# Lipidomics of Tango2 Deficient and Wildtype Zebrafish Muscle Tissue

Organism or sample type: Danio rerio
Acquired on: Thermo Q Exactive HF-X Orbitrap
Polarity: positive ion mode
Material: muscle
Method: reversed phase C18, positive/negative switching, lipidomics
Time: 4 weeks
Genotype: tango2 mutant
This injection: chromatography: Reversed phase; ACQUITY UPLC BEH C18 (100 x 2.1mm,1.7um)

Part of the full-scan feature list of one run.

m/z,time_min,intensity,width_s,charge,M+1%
1749.587,15.33,9.9e6,11,1,118
1697.553,15.33,9.7e6,8,-,-
1723.576,15.33,9.6e6,9,1,159
1776.603,15.33,8.6e6,11,1,63
1730.533,15.33,3.7e6,5,-,-
911.806,15.36,4.7e7,9,-,-
933.788,15.36,4.5e7,8,1,60
655.567,15.36,3.3e7,11,1,57
1030.881,15.36,2.8e7,9,1,69
1712.573,15.36,1.4e7,19,1,74
949.763,15.36,1.3e7,8,1,70
1739.589,15.36,8.4e6,12,-,-
705.583,15.36,6.5e6,8,-,-
521.493,15.36,4.6e6,5,-,-
1009.822,15.36,4.2e6,9,1,67
572.476,15.36,3.8e6,13,-,-
1753.595,15.36,3.4e6,27,-,-
243.288,15.36,3.2e6,169,-,-
660.601,15.38,1.8e7,12,-,-
920.830,15.38,1.7e7,12,-,-
961.818,15.38,1.3e7,11,1,73
1660.508,15.38,1.2e7,5,1,108
983.808,15.38,1.1e7,8,1,60
1780.559,15.38,3.4e6,5,-,-
646.634,15.38,3.2e6,19,-,-
984.276,15.38,3.1e6,13,-,-
677.549,15.38,3.1e6,8,-,-
832.777,15.38,2.9e6,5,-,-
815.671,15.38,2.6e6,9,-,-
651.535,15.40,1.7e7,9,-,-
623.561,15.40,8.6e6,5,-,-
1686.552,15.40,8.5e6,17,1,67
1068.894,15.40,5.6e6,7,1,99
1756.553,15.40,3.7e6,8,-,-
545.457,15.40,3.3e6,15,-,-
841.726,15.40,2.3e6,11,-,-
937.823,15.42,2.9e7,17,-,-
959.803,15.42,2.1e7,16,1,61
679.566,15.42,9.5e6,8,1,43
598.491,15.42,8.1e6,15,-,-
1743.544,15.42,7.9e6,9,1,55
975.777,15.42,6.7e6,9,1,54
988.839,15.42,4.7e6,11,-,-
1727.576,15.42,4.7e6,19,-,-
855.787,15.42,4.2e6,12,-,-
327.290,15.42,3.3e6,12,-,-
811.640,15.42,2.9e6,5,-,-
973.760,15.42,2.6e6,7,-,-
536.476,15.42,2.2e6,11,-,-
885.732,15.44,3.3e7,12,1,57
911.747,15.44,2.9e7,13,1,63
958.843,15.44,1.7e7,23,-,-
946.843,15.44,1.6e7,13,1,66
681.582,15.44,9.4e6,13,1,46
985.819,15.44,8.4e6,12,1,61
1717.530,15.44,6.9e6,11,-,-
1056.899,15.44,6.0e6,11,1,103
1701.557,15.44,4.9e6,15,-,-
624.508,15.44,4.6e6,15,-,-
1798.485,15.44,4.2e6,16,-,-
974.915,15.44,3.8e6,7,-,-
1769.563,15.44,3.3e6,12,-,-
1790.616,15.44,3.2e6,8,-,-
385.330,15.44,2.8e6,122,-,-
386.342,15.44,2.3e6,127,-,-
963.839,15.47,1.3e7,12,-,-
868.819,15.47,1.2e7,12,-,-
972.858,15.47,1.1e7,11,1,51
977.814,15.47,1.0e7,7,-,-
921.834,15.47,9.6e6,12,1,35
1177.106,15.47,3.2e6,8,-,-
948.899,15.47,3.2e6,9,-,-
1001.793,15.47,3.0e6,12,-,-
843.743,15.49,3.6e7,12,1,68
538.492,15.49,2.9e7,13,-,-
859.716,15.49,1.1e7,12,1,56
537.523,15.49,8.4e6,8,-,-
667.566,15.49,3.6e6,16,-,-
562.492,15.49,2.8e6,47,-,-
842.726,15.49,2.6e6,8,-,-
645.582,15.51,3.9e7,9,1,43
921.788,15.51,3.8e7,13,1,76
701.619,15.51,1.3e7,135,-,-
937.763,15.51,1.2e7,13,1,63
879.739,15.51,8.4e6,16,-,-
905.755,15.51,7.5e6,13,-,-
669.583,15.51,7.3e6,16,1,58
877.727,15.51,5.1e6,24,-,-
861.812,15.51,4.0e6,8,-,-
1108.931,15.51,3.9e6,8,1,68
1009.894,15.51,3.8e6,5,-,-
998.877,15.51,3.7e6,7,-,-
796.739,15.51,3.5e6,35,-,-
903.743,15.51,3.5e6,32,-,-
854.729,15.51,3.2e6,20,-,-
1280.354,15.51,3.0e6,16,-,-
637.519,15.51,3.0e6,13,-,-
1456.025,15.51,2.5e6,11,-,-
561.525,15.53,2.2e7,9,1,40
867.737,15.53,2.9e6,13,-,-
947.804,15.56,3.4e7,8,1,73
834.793,15.56,1.3e7,9,1,65
1319.236,15.56,1.3e7,5,-,-
673.587,15.56,1.2e7,5,-,-
963.778,15.56,9.7e6,9,1,59
1734.520,15.56,7.6e6,7,1,162
282.279,15.56,5.5e6,147,-,-
589.555,15.56,4.8e6,8,-,-
587.540,15.56,4.3e6,9,-,-
535.509,15.58,2.6e7,7,1,33
808.775,15.58,9.3e6,7,1,72
997.819,15.58,8.6e6,7,1,68
860.811,15.58,8.0e6,11,-,-
975.837,15.58,8.0e6,8,-,-
549.525,15.58,4.1e6,31,-,-
585.488,15.58,4.0e6,24,-,-
813.731,15.58,4.0e6,5,-,-
699.604,15.58,3.5e6,8,-,-
1044.899,15.58,3.4e6,7,-,-
650.523,15.58,3.3e6,29,-,-
523.509,15.58,3.2e6,8,-,-
1082.912,15.58,3.1e6,13,-,-
509.457,15.58,2.7e6,29,-,-
935.804,15.60,4.2e7,19,1,76
894.818,15.60,2.2e7,5,1,37
1018.882,15.60,1.6e7,15,1,87
563.540,15.60,1.2e7,16,1,32
693.582,15.60,1.1e7,7,1,43
721.651,15.60,8.1e6,7,1,64
971.804,15.60,7.9e6,12,1,86
1869.505,15.60,3.0e6,9,-,-
887.807,15.62,2.7e7,8,-,-
960.856,15.62,2.6e7,9,1,72
974.910,15.62,3.8e6,5,-,-
964.910,15.62,3.1e6,27,-,-
265.253,15.62,3.1e6,9,-,-
294.160,15.62,2.9e6,152,-,-
1651.450,15.62,2.7e6,16,-,-
1765.619,15.64,2.6e7,7,1,108
1770.571,15.64,1.6e7,7,1,103
1791.636,15.64,1.4e7,7,1,112
1754.600,15.64,1.1e7,8,1,129
952.783,15.64,1.1e7,16,1,34
1796.603,15.64,6.9e6,8,1,124
1780.620,15.64,6.2e6,7,1,95
988.930,15.64,4.8e6,8,1,53
1817.653,15.64,3.8e6,8,1,110
934.843,15.67,3.0e7,8,1,56
1739.604,15.67,2.6e7,5,1,121
868.804,15.67,2.0e7,8,1,39
861.790,15.67,1.9e7,7,-,-
1744.554,15.67,1.3e7,7,1,123
962.913,15.67,5.3e6,7,-,-
218.860,15.67,3.9e6,9,-,-
481.160,15.67,2.6e6,11,-,-
1713.585,15.69,1.7e7,5,1,108
1718.540,15.69,1.1e7,5,1,102
1728.594,15.69,1.0e7,8,1,103
985.888,15.69,9.9e6,19,-,-
1177.105,15.69,9.1e6,11,1,72
1702.570,15.69,7.7e6,5,1,84
1688.571,15.69,6.6e6,5,-,-
963.908,15.69,5.8e6,31,-,-
922.875,15.69,4.5e6,9,-,-
1727.595,15.69,2.9e6,12,-,-
848.808,15.69,2.3e6,21,-,-
1032.897,15.71,3.6e7,11,1,71
873.731,15.71,2.1e7,7,1,67
683.598,15.71,1.7e7,15,1,51
841.784,15.71,1.2e7,7,1,65
988.838,15.71,6.3e6,24,-,-
709.612,15.71,3.1e6,19,-,-
637.520,15.71,2.5e6,19,-,-
1809.538,15.73,8.8e6,7,1,150
665.656,15.73,2.9e6,54,-,-
939.839,15.76,3.8e7,8,1,93
1058.912,15.76,1.1e7,8,1,74
733.612,15.76,3.5e6,5,-,-
646.633,15.76,3.2e6,109,-,-
815.672,15.76,3.0e6,9,-,-
1806.639,15.76,2.8e6,11,-,-
813.655,15.76,2.5e6,7,-,-
756.555,15.76,2.5e6,55,-,-
639.582,15.76,2.5e6,45,-,-
913.822,15.78,2.6e7,15,-,-
977.794,15.78,2.0e7,8,1,70
951.779,15.78,1.5e7,19,-,-
1012.893,15.78,1.1e7,8,1,58
651.593,15.78,9.9e6,5,-,-
989.847,15.78,9.8e6,9,1,85
1011.837,15.78,9.4e6,8,1,74
949.865,15.78,8.9e6,12,1,29
987.834,15.78,8.2e6,23,-,-
1003.806,15.78,4.1e6,16,-,-
1094.904,15.78,4.0e6,12,1,80
1027.813,15.78,3.9e6,7,1,71
682.654,15.78,3.4e6,148,-,-
999.918,15.78,3.2e6,8,-,-
1092.890,15.78,3.1e6,11,1,62
780.555,15.78,2.5e6,11,-,-
